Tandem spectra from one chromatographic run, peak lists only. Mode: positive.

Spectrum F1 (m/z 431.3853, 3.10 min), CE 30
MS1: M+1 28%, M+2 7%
  72.9570 48
  77.9734 70
  81.0699 99
  95.0854 86
  97.1018 66
  141.8745 66
  161.1555 62
  163.1492 71
  217.9469 56
  228.1966 100
  412.8825 63
  413.2947 84
  420.9956 67

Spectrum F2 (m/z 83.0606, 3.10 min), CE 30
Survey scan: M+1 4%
  56.0498 2
  83.0605 100

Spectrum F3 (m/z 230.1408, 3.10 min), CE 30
  100.0808 1
  230.1406 100

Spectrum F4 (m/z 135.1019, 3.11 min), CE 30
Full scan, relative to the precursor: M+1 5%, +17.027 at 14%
  60.9806 52
  71.3319 46
  85.2907 56
  107.0858 100
  120.8231 51
  135.0996 70

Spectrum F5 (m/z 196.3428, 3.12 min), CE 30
  81.0700 78
  84.0445 100
  95.0856 81

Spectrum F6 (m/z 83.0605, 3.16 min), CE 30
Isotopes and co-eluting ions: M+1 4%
  56.0499 2
  83.0605 100

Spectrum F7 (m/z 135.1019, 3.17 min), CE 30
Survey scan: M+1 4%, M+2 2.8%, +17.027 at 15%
  54.9422 50
  73.0653 65
  93.0700 64
  107.0858 100
  111.9260 45
  117.9022 45
  135.1004 63

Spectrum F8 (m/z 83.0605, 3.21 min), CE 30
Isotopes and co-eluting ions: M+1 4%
  56.0499 2
  83.0605 100

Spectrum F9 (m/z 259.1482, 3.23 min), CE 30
  50.7381 68
  52.7226 73
  53.3018 59
  62.7680 58
  214.1082 100

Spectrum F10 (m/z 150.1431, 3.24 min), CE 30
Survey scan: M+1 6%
  60.0811 8
  91.0694 100
  150.1429 24

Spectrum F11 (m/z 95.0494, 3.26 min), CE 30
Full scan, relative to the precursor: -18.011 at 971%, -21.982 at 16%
  67.0545 53
  95.0495 100

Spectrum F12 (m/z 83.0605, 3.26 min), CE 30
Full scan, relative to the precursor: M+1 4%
  56.0499 2
  83.0606 100

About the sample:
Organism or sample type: Homo sapiens
MS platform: Thermo Q Exactive Plus Orbitrap
Method: HILIC, positive mode
Time: time point 4
Material: jejunum lumen supernatant
Sample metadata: factor: Time point 4
Data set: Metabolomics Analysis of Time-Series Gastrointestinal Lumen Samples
